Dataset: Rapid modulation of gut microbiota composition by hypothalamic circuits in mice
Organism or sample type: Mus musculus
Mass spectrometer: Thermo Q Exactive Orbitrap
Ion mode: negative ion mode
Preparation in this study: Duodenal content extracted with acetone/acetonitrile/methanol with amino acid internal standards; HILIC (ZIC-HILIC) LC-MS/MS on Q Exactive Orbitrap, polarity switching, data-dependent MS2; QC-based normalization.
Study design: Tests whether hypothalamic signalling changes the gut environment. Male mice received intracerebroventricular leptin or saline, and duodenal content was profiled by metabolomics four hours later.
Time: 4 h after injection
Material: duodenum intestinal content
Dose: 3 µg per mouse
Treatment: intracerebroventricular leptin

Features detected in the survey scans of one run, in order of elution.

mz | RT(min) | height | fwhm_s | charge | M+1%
416.2153 | 10.24 | 1.1e5 | 28 | - | -
78.9193 | 10.24 | 9.9e4 | 32 | - | -
72.9932 | 10.24 | 9.2e4 | 47 | - | -
201.0357 | 10.24 | 8.9e4 | 13 | - | -
175.9428 | 10.24 | 8.8e4 | 31 | - | -
206.0829 | 10.24 | 7.2e4 | 31 | - | -
148.0252 | 10.24 | 6.8e4 | 57 | - | -
90.9846 | 10.24 | 6.3e4 | 76 | - | -
188.0936 | 10.24 | 5.9e4 | 47 | - | -
205.0360 | 10.24 | 5.4e4 | 73 | - | -
271.2276 | 10.24 | 5.4e4 | 28 | - | -
109.0419 | 10.24 | 5.1e4 | 28 | - | -
227.9371 | 10.24 | 5.0e4 | 28 | - | -
212.9993 | 10.24 | 4.8e4 | 28 | - | -
365.1686 | 10.24 | 4.1e4 | 13 | - | -
84.9766 | 10.24 | 3.9e4 | 16 | - | -
287.0520 | 10.29 | 4.8e5 | 13 | - | -
256.0285 | 10.29 | 4.6e5 | 13 | - | -
174.0570 | 10.29 | 3.7e5 | 13 | - | -
233.9303 | 10.29 | 3.2e5 | 38 | - | -
189.8588 | 10.29 | 2.5e5 | 28 | - | -
267.9525 | 10.29 | 2.4e5 | 38 | - | -
256.8220 | 10.29 | 1.1e5 | 19 | - | -
325.2386 | 10.29 | 8.5e4 | 35 | - | -
88.0046 | 10.29 | 7.7e4 | 92 | - | -
142.9452 | 10.29 | 7.4e4 | 28 | - | -
150.0363 | 10.29 | 6.8e4 | 70 | - | -
116.9085 | 10.29 | 6.2e4 | 25 | - | -
159.8797 | 10.29 | 5.3e4 | 19 | - | -
149.9924 | 10.29 | 4.6e4 | 38 | - | -
261.8129 | 10.29 | 4.3e4 | 25 | - | -
192.9296 | 10.29 | 4.1e4 | 19 | - | -
255.8222 | 10.34 | 8.8e5 | 19 | - | -
116.0730 | 10.34 | 8.7e5 | 44 | - | -
257.8193 | 10.34 | 8.7e5 | 16 | - | -
207.0516 | 10.34 | 7.9e5 | 86 | - | -
229.9375 | 10.34 | 6.7e5 | 35 | - | -
98.9500 | 10.34 | 4.9e5 | 22 | - | -
236.9714 | 10.34 | 4.2e5 | 19 | - | -
316.1516 | 10.34 | 3.7e5 | 19 | - | -
178.0519 | 10.34 | 3.1e5 | 38 | - | -
259.8160 | 10.34 | 3.0e5 | 19 | - | -
332.1253 | 10.34 | 2.9e5 | 13 | - | -
302.0730 | 10.34 | 2.9e5 | 22 | - | -
138.9719 | 10.34 | 2.7e5 | 9 | - | -
303.2329 | 10.34 | 2.6e5 | 70 | 1 | 24
279.2329 | 10.34 | 2.5e5 | 38 | 1 | 16
160.0626 | 10.34 | 2.4e5 | 44 | - | -
187.0985 | 10.34 | 2.3e5 | 35 | - | -
292.1303 | 10.34 | 2.2e5 | 13 | - | -
112.9890 | 10.34 | 1.7e5 | 19 | - | -
100.9470 | 10.34 | 1.7e5 | 19 | - | -
179.0359 | 10.34 | 1.6e5 | 41 | - | -
192.0147 | 10.34 | 1.4e5 | 22 | - | -
103.0048 | 10.34 | 1.4e5 | 44 | - | -
172.0263 | 10.34 | 1.3e5 | 35 | - | -
182.9810 | 10.34 | 1.2e5 | 22 | - | -
125.0369 | 10.34 | 1.1e5 | 28 | - | -
96.9611 | 10.34 | 1.0e5 | 32 | - | -
113.0451 | 10.34 | 9.5e4 | 22 | - | -
245.9474 | 10.34 | 8.3e4 | 64 | - | -
132.0137 | 10.34 | 7.3e4 | 28 | - | -
94.0121 | 10.34 | 6.8e4 | 89 | - | -
201.0889 | 10.34 | 6.2e4 | 35 | - | -
126.0210 | 10.34 | 6.2e4 | 47 | - | -
122.9769 | 10.34 | 6.1e4 | 64 | - | -
127.0050 | 10.34 | 6.0e4 | 44 | - | -
134.8959 | 10.34 | 5.6e4 | 19 | - | -
165.0568 | 10.34 | 4.9e4 | 38 | - | -
154.0157 | 10.39 | 5.1e5 | 41 | - | -
444.2101 | 10.39 | 4.8e5 | 13 | - | -
190.0552 | 10.39 | 2.9e5 | 38 | - | -
249.9424 | 10.39 | 2.9e5 | 38 | - | -
124.9563 | 10.39 | 2.8e5 | 19 | - | -
186.9347 | 10.39 | 2.4e5 | 47 | - | -
239.0775 | 10.39 | 2.3e5 | 35 | - | -
99.0096 | 10.39 | 1.9e5 | 76 | - | -
91.0286 | 10.39 | 1.3e5 | 35 | - | -
236.0052 | 10.39 | 1.2e5 | 16 | - | -
375.1890 | 10.39 | 1.2e5 | 28 | - | -
88.9886 | 10.39 | 1.1e5 | 67 | - | -
327.2330 | 10.39 | 1.1e5 | 35 | - | -
371.1938 | 10.39 | 1.1e5 | 25 | - | -
281.2485 | 10.39 | 7.8e4 | 41 | - | -
112.0183 | 10.39 | 7.6e4 | 35 | - | -
115.0413 | 10.39 | 7.3e4 | 82 | - | -
185.9483 | 10.39 | 7.1e4 | 64 | - | -
202.0727 | 10.39 | 6.9e4 | 48 | - | -
134.0505 | 10.39 | 6.5e4 | 54 | - | -
138.0321 | 10.39 | 4.6e4 | 22 | - | -
241.1197 | 10.39 | 4.2e4 | 25 | - | -
115.0161 | 10.39 | 3.6e4 | 19 | - | -
120.0138 | 10.45 | 8.0e5 | 28 | - | -
318.1672 | 10.45 | 4.2e5 | 25 | - | -
197.0674 | 10.45 | 3.9e5 | 38 | - | -
248.9220 | 10.45 | 3.8e5 | 25 | - | -
146.0834 | 10.45 | 3.6e5 | 22 | - | -
158.0833 | 10.45 | 2.2e5 | 44 | - | -
203.9373 | 10.45 | 1.8e5 | 44 | - | -
196.0752 | 10.45 | 1.4e5 | 16 | - | -
188.9428 | 10.45 | 1.3e5 | 64 | - | -
126.0322 | 10.45 | 1.3e5 | 44 | - | -
157.9323 | 10.45 | 1.2e5 | 47 | - | -
127.0162 | 10.45 | 1.2e5 | 28 | - | -
614.3175 | 10.45 | 1.0e5 | 19 | - | -
162.0242 | 10.45 | 1.0e5 | 35 | - | -
202.1093 | 10.45 | 9.3e4 | 31 | - | -
100.9346 | 10.45 | 8.2e4 | 25 | - | -
156.0676 | 10.45 | 8.0e4 | 60 | - | -
189.0414 | 10.45 | 7.6e4 | 35 | - | -
159.0674 | 10.45 | 7.4e4 | 41 | - | -
221.0306 | 10.45 | 5.8e4 | 32 | - | -
91.0241 | 10.45 | 5.5e4 | 28 | - | -
153.0316 | 10.45 | 4.7e4 | 57 | - | -
171.0674 | 10.45 | 4.5e4 | 25 | - | -
151.0623 | 10.50 | 4.4e5 | 38 | - | -
222.0270 | 10.50 | 3.8e5 | 41 | - | -
147.0310 | 10.50 | 3.6e5 | 41 | - | -
253.0139 | 10.50 | 3.4e5 | 25 | - | -
324.1333 | 10.50 | 2.2e5 | 19 | - | -
381.0436 | 10.50 | 1.6e5 | 16 | - | -
217.0657 | 10.50 | 1.5e5 | 22 | - | -
112.9891 | 10.50 | 1.3e5 | 13 | - | -
351.1527 | 10.50 | 1.3e5 | 13 | - | -
346.1622 | 10.50 | 1.2e5 | 25 | - | -
173.0829 | 10.50 | 7.4e4 | 38 | - | -
114.9275 | 10.50 | 6.6e4 | 16 | - | -
162.0571 | 10.50 | 6.3e4 | 63 | - | -
308.1253 | 10.50 | 6.3e4 | 13 | - | -
295.2279 | 10.50 | 5.5e4 | 83 | - | -
311.2230 | 10.50 | 5.3e4 | 22 | - | -
117.0765 | 10.50 | 5.1e4 | 38 | - | -
144.0465 | 10.50 | 4.3e4 | 19 | - | -
205.0659 | 10.55 | 4.2e5 | 13 | - | -
274.1406 | 10.55 | 4.1e5 | 16 | - | -
430.2309 | 10.55 | 2.1e5 | 10 | - | -
315.1675 | 10.55 | 1.9e5 | 16 | - | -
126.9063 | 10.55 | 1.6e5 | 32 | - | -
144.9246 | 10.55 | 1.4e5 | 19 | - | -
188.0760 | 10.55 | 1.1e5 | 38 | - | -
157.0378 | 10.55 | 8.6e4 | 70 | - | -
202.0364 | 10.55 | 7.4e4 | 32 | - | -
129.9770 | 10.55 | 7.1e4 | 28 | - | -
156.0314 | 10.55 | 5.5e4 | 22 | - | -
227.1043 | 10.55 | 4.6e4 | 16 | - | -
141.0318 | 10.55 | 4.4e4 | 32 | - | -
206.0318 | 10.55 | 4.0e4 | 16 | - | -
227.1294 | 10.55 | 3.4e4 | 19 | - | -
91.0279 | 10.61 | 4.1e5 | 29 | - | -
277.0863 | 10.61 | 3.9e5 | 13 | - | -
75.0090 | 10.61 | 3.5e5 | 195 | - | -
258.1457 | 10.61 | 3.3e5 | 16 | - | -
301.1518 | 10.61 | 2.9e5 | 19 | - | -
230.1148 | 10.61 | 2.1e5 | 13 | - | -
513.2677 | 10.61 | 1.7e5 | 28 | - | -
192.0675 | 10.61 | 1.1e5 | 35 | - | -
313.2384 | 10.61 | 1.0e5 | 38 | - | -
131.0725 | 10.61 | 7.9e4 | 105 | - | -
187.0732 | 10.61 | 7.7e4 | 47 | - | -
147.0134 | 10.61 | 7.2e4 | 22 | - | -
137.0256 | 10.61 | 6.2e4 | 47 | - | -
118.0060 | 10.61 | 4.9e4 | 25 | - | -
129.0400 | 10.66 | 4.2e5 | 41 | - | -
219.0150 | 10.66 | 3.8e5 | 44 | - | -
218.1039 | 10.66 | 3.0e5 | 41 | - | -
102.0206 | 10.66 | 2.8e5 | 13 | - | -
142.0521 | 10.66 | 2.5e5 | 35 | - | -
188.0572 | 10.66 | 2.3e5 | 41 | - | -
144.0678 | 10.66 | 2.0e5 | 47 | - | -
163.0412 | 10.66 | 1.9e5 | 41 | - | -
177.0413 | 10.66 | 1.8e5 | 41 | - | -
248.0776 | 10.66 | 1.7e5 | 48 | - | -
289.0677 | 10.66 | 1.7e5 | 32 | - | -
124.0414 | 10.66 | 1.5e5 | 38 | - | -
204.0672 | 10.66 | 1.5e5 | 41 | - | -
176.0395 | 10.66 | 1.3e5 | 35 | - | -
176.0938 | 10.66 | 1.2e5 | 44 | - | -
131.0475 | 10.66 | 1.1e5 | 47 | - | -
203.0505 | 10.66 | 9.7e4 | 38 | - | -
144.0136 | 10.66 | 9.5e4 | 29 | - | -
186.0237 | 10.66 | 9.4e4 | 25 | - | -
224.1296 | 10.66 | 8.9e4 | 32 | - | -
122.0260 | 10.66 | 8.5e4 | 92 | - | -
159.0310 | 10.66 | 8.0e4 | 35 | - | -
140.0366 | 10.66 | 5.1e4 | 32 | - | -
172.0625 | 10.66 | 4.9e4 | 25 | - | -
139.0526 | 10.66 | 4.3e4 | 22 | - | -
128.9667 | 10.71 | 6.9e5 | 13 | - | -
120.9290 | 10.71 | 3.5e5 | 16 | - | -
237.0618 | 10.71 | 2.8e5 | 38 | - | -
203.1043 | 10.71 | 2.3e5 | 16 | - | -
137.1057 | 10.71 | 1.8e5 | 47 | - | -
286.8532 | 10.71 | 1.4e5 | 16 | - | -
290.0646 | 10.71 | 1.3e5 | 9 | - | -
202.8927 | 10.71 | 9.7e4 | 13 | - | -
370.8153 | 10.71 | 9.0e4 | 16 | - | -
181.0376 | 10.71 | 8.2e4 | 67 | - | -
243.0623 | 10.71 | 8.1e4 | 60 | - | -
208.0549 | 10.71 | 6.7e4 | 92 | - | -
181.0516 | 10.71 | 6.1e4 | 32 | - | -
136.0295 | 10.71 | 5.6e4 | 35 | - | -
466.8030 | 10.76 | 6.4e5 | 13 | - | -
550.7635 | 10.76 | 4.8e5 | 13 | - | -
154.0587 | 10.76 | 4.6e5 | 32 | - | -
632.7294 | 10.76 | 4.4e5 | 13 | - | -
172.9866 | 10.76 | 2.8e5 | 16 | - | -
185.0939 | 10.76 | 2.2e5 | 61 | - | -
634.7281 | 10.76 | 2.0e5 | 13 | - | -
174.0999 | 10.76 | 2.0e5 | 35 | - | -
716.6914 | 10.76 | 1.5e5 | 13 | - | -
145.9509 | 10.76 | 1.3e5 | 16 | - | -
280.9082 | 10.76 | 1.3e5 | 16 | - | -
214.0493 | 10.76 | 9.7e4 | 13 | - | -
194.0499 | 10.76 | 8.1e4 | 48 | - | -
180.0167 | 10.76 | 7.6e4 | 51 | - | -
364.8700 | 10.76 | 7.1e4 | 13 | - | -
184.0624 | 10.76 | 4.6e4 | 19 | - | -
128.9557 | 10.82 | 8.9e5 | 10 | - | -
114.0573 | 10.82 | 5.3e5 | 64 | - | -
194.0677 | 10.82 | 1.5e5 | 26 | - | -
150.0407 | 10.82 | 1.0e5 | 64 | - | -
210.0779 | 10.82 | 7.9e4 | 32 | - | -
229.1560 | 10.82 | 7.7e4 | 77 | - | -
91.0208 | 10.82 | 7.5e4 | 89 | - | -
84.9697 | 10.82 | 4.9e4 | 13 | - | -
91.0218 | 10.92 | 9.4e4 | 54 | - | -
472.2410 | 10.92 | 4.8e4 | 22 | - | -
125.0057 | 10.98 | 9.2e5 | 13 | - | -
191.9956 | 10.98 | 5.2e5 | 13 | - | -
208.0832 | 10.98 | 1.7e5 | 26 | - | -
66.0097 | 10.98 | 1.3e5 | 38 | - | -
137.0368 | 10.98 | 1.2e5 | 60 | - | -
109.0419 | 10.98 | 7.0e4 | 45 | - | -
453.3045 | 10.98 | 6.2e4 | 92 | - | -
194.1041 | 10.98 | 5.0e4 | 29 | - | -
134.0484 | 11.03 | 7.6e5 | 111 | 1 | 8
163.0259 | 11.03 | 6.5e5 | 48 | - | -
273.0200 | 11.03 | 2.4e5 | 35 | - | -
149.0480 | 11.03 | 1.8e5 | 22 | - | -
467.3013 | 11.03 | 6.6e4 | 54 | - | -
403.3074 | 11.03 | 6.0e4 | 26 | - | -
170.0470 | 11.03 | 3.3e4 | 32 | - | -
238.9787 | 11.08 | 5.1e5 | 19 | - | -
196.0735 | 11.08 | 4.5e5 | 13 | - | -
90.9815 | 11.08 | 4.3e5 | 89 | - | -
98.9499 | 11.08 | 1.8e5 | 19 | - | -
294.0287 | 11.08 | 1.3e5 | 16 | - | -
249.9422 | 11.08 | 7.3e4 | 19 | - | -
203.0834 | 11.08 | 5.7e4 | 45 | - | -
442.2299 | 11.08 | 4.1e4 | 19 | - | -
126.9372 | 11.14 | 8.4e5 | 13 | - | -
154.9998 | 11.14 | 7.9e5 | 13 | 1 | 9
128.9343 | 11.14 | 6.8e5 | 13 | - | -
140.9873 | 11.14 | 6.4e5 | 16 | - | -
112.0417 | 11.14 | 6.3e5 | 13 | - | -
177.0349 | 11.14 | 4.8e5 | 10 | - | -
171.0785 | 11.14 | 3.9e5 | 13 | - | -
375.1886 | 11.14 | 3.8e5 | 13 | - | -
122.0594 | 11.14 | 3.8e5 | 10 | - | -
232.9314 | 11.14 | 3.8e5 | 16 | - | -
82.9546 | 11.14 | 3.7e5 | 16 | - | -
119.0493 | 11.14 | 3.6e5 | 10 | - | -
187.9426 | 11.14 | 3.4e5 | 16 | - | -
189.0888 | 11.14 | 3.4e5 | 10 | - | -
68.9958 | 11.14 | 3.2e5 | 22 | - | -
386.2048 | 11.14 | 3.1e5 | 13 | - | -
514.2841 | 11.14 | 2.8e5 | 13 | - | -
129.0570 | 11.14 | 2.6e5 | 134 | - | -
686.1440 | 11.14 | 2.6e5 | 13 | - | -
164.0575 | 11.14 | 2.4e5 | 13 | - | -
165.0416 | 11.14 | 2.3e5 | 19 | - | -
129.0206 | 11.14 | 2.3e5 | 32 | - | -
301.1517 | 11.14 | 2.2e5 | 16 | - | -
201.1252 | 11.14 | 2.2e5 | 57 | - | -
315.1676 | 11.14 | 2.1e5 | 19 | - | -
218.9641 | 11.14 | 2.0e5 | 13 | - | -
172.9587 | 11.14 | 2.0e5 | 13 | - | -
229.9375 | 11.14 | 1.9e5 | 13 | - | -
372.1891 | 11.14 | 1.9e5 | 13 | - | -
203.9373 | 11.14 | 1.6e5 | 19 | - | -
169.0516 | 11.14 | 1.6e5 | 13 | - | -
332.1466 | 11.14 | 1.5e5 | 13 | - | -
446.2254 | 11.14 | 1.4e5 | 16 | - | -
124.0414 | 11.14 | 1.2e5 | 22 | - | -
286.1409 | 11.14 | 1.1e5 | 16 | - | -
233.9304 | 11.14 | 1.0e5 | 19 | - | -
92.0107 | 11.14 | 9.7e4 | 70 | - | -
72.9932 | 11.14 | 9.5e4 | 16 | - | -
130.9312 | 11.14 | 9.3e4 | 22 | - | -
103.0048 | 11.14 | 7.8e4 | 25 | - | -
99.0096 | 11.14 | 7.4e4 | 22 | - | -
168.9821 | 11.14 | 7.1e4 | 16 | - | -
162.0783 | 11.14 | 4.3e4 | 19 | - | -
256.0497 | 11.19 | 8.0e5 | 13 | - | -
302.1357 | 11.19 | 7.8e5 | 13 | - | -
215.1404 | 11.19 | 2.7e5 | 16 | - | -
302.0469 | 11.19 | 2.7e5 | 13 | - | -
414.1998 | 11.19 | 2.6e5 | 13 | - | -
118.0584 | 11.19 | 1.9e5 | 13 | - | -
416.2153 | 11.19 | 1.7e5 | 16 | - | -
227.1405 | 11.19 | 1.1e5 | 51 | - | -
469.2414 | 11.19 | 9.0e4 | 22 | - | -
186.9347 | 11.19 | 7.9e4 | 22 | - | -
159.0674 | 11.19 | 7.5e4 | 29 | - | -
117.0571 | 11.19 | 5.9e4 | 22 | - | -
96.0100 | 11.19 | 5.7e4 | 35 | - | -
133.0566 | 11.19 | 4.7e4 | 22 | - | -
125.0256 | 11.19 | 3.9e4 | 22 | - | -
91.0126 | 11.24 | 1.0e5 | 32 | - | -
92.9755 | 11.24 | 7.0e4 | 41 | - | -
61.9880 | 11.30 | 7.2e5 | 19 | - | -
166.0398 | 11.30 | 3.3e5 | 13 | - | -
346.1622 | 11.30 | 1.5e5 | 19 | - | -
157.0376 | 11.30 | 6.8e4 | 22 | - | -
104.0363 | 11.30 | 6.4e4 | 22 | - | -
91.0275 | 11.35 | 3.4e5 | 22 | - | -
230.1150 | 11.35 | 1.7e5 | 22 | - | -
149.0479 | 11.35 | 1.4e5 | 29 | - | -
203.1042 | 11.40 | 6.5e5 | 13 | - | -
245.9843 | 11.40 | 5.2e5 | 10 | - | -
187.1095 | 11.40 | 4.1e5 | 54 | - | -
132.8690 | 11.40 | 3.3e5 | 10 | - | -
86.0000 | 11.40 | 3.1e5 | 35 | - | -
134.8662 | 11.40 | 2.0e5 | 10 | - | -
361.1728 | 11.40 | 1.4e5 | 22 | - | -
113.9901 | 11.40 | 1.2e5 | 38 | - | -
125.0005 | 11.40 | 4.6e4 | 22 | - | -
176.0008 | 11.45 | 5.7e5 | 13 | - | -
68.9958 | 11.45 | 3.0e5 | 25 | - | -
136.0358 | 11.45 | 1.1e5 | 38 | - | -
178.9736 | 11.51 | 9.0e5 | 22 | - | -
91.0276 | 11.56 | 3.4e5 | 61 | - | -
246.9602 | 11.56 | 3.3e5 | 13 | - | -
186.0392 | 11.56 | 3.0e5 | 13 | - | -
104.9551 | 11.56 | 2.2e5 | 26 | - | -
170.9453 | 11.56 | 1.2e5 | 22 | - | -
374.9066 | 11.56 | 1.2e5 | 19 | - | -
267.0985 | 11.56 | 1.0e5 | 13 | - | -
250.9761 | 11.56 | 8.9e4 | 26 | - | -
404.9170 | 11.56 | 5.5e4 | 16 | - | -
792.8620 | 11.61 | 7.4e5 | 13 | - | -
102.9579 | 11.61 | 4.5e5 | 29 | - | -
758.8695 | 11.61 | 3.7e5 | 10 | - | -
860.8499 | 11.61 | 3.6e5 | 13 | - | -
127.0026 | 11.61 | 3.4e5 | 19 | - | -
330.9637 | 11.61 | 2.3e5 | 19 | - | -
826.8561 | 11.61 | 1.8e5 | 13 | - | -
238.9320 | 11.61 | 1.5e5 | 22 | - | -
306.9193 | 11.61 | 1.5e5 | 19 | - | -
91.9907 | 11.61 | 1.1e5 | 26 | - | -
156.0292 | 11.61 | 7.8e4 | 22 | - | -
224.9998 | 11.61 | 7.8e4 | 26 | - | -
258.9156 | 11.61 | 6.0e4 | 29 | - | -
157.0129 | 11.67 | 4.4e5 | 32 | - | -
112.9557 | 11.67 | 2.8e5 | 19 | - | -
112.9799 | 11.67 | 2.5e5 | 26 | - | -
112.9936 | 11.67 | 2.3e5 | 26 | - | -
333.9383 | 11.67 | 6.6e4 | 19 | - | -
180.9828 | 11.72 | 2.7e5 | 19 | - | -
84.9912 | 11.72 | 1.5e5 | 29 | - | -
112.9546 | 11.78 | 2.5e5 | 22 | - | -
91.0152 | 11.78 | 1.2e5 | 19 | - | -
414.0432 | 11.78 | 7.9e4 | 19 | - | -
197.9639 | 11.78 | 6.7e4 | 55 | - | -
323.0286 | 11.83 | 8.2e5 | 13 | 1 | 7
127.0526 | 11.83 | 4.2e5 | 10 | - | -
391.0163 | 11.83 | 3.3e5 | 10 | - | -
91.0269 | 11.83 | 2.4e5 | 29 | - | -
182.9975 | 11.83 | 1.1e5 | 13 | - | -
214.0395 | 11.83 | 8.8e4 | 16 | - | -
265.9504 | 11.83 | 6.0e4 | 16 | - | -
453.2859 | 11.83 | 5.0e4 | 51 | - | -
91.0129 | 11.88 | 1.3e5 | 41 | - | -
261.0225 | 11.88 | 1.1e5 | 22 | - | -
196.0294 | 11.88 | 9.4e4 | 13 | - | -
129.9770 | 11.93 | 7.9e5 | 16 | - | -
74.0249 | 11.93 | 5.2e5 | 13 | - | -
144.0466 | 11.93 | 6.4e4 | 74 | - | -
281.2485 | 11.93 | 5.2e4 | 116 | - | -
193.0361 | 11.99 | 5.0e5 | 22 | - | -
240.0106 | 11.99 | 2.9e5 | 13 | - | -
267.0209 | 11.99 | 2.3e5 | 10 | - | -
164.0399 | 11.99 | 2.0e5 | 13 | - | -
346.0562 | 11.99 | 1.6e5 | 45 | - | -
307.9978 | 11.99 | 1.5e5 | 13 | - | -
257.0755 | 11.99 | 1.3e5 | 10 | - | -
83.0256 | 11.99 | 1.1e5 | 22 | - | -
182.9805 | 11.99 | 9.2e4 | 48 | - | -
156.0677 | 11.99 | 4.2e4 | 48 | - | -
450.2862 | 11.99 | 3.5e4 | 16 | - | -
73.0296 | 11.99 | 3.1e4 | 19 | - | -
108.0436 | 12.04 | 7.8e5 | 10 | - | -
132.0508 | 12.04 | 7.0e5 | 13 | - | -
113.0370 | 12.04 | 5.8e5 | 13 | - | -
114.0209 | 12.04 | 2.6e5 | 13 | - | -
234.0558 | 12.04 | 2.1e5 | 10 | - | -
278.0003 | 12.04 | 1.8e5 | 10 | - | -
124.0086 | 12.04 | 1.3e5 | 55 | - | -
274.1042 | 12.04 | 9.8e4 | 10 | - | -
171.0422 | 12.04 | 7.9e4 | 10 | - | -
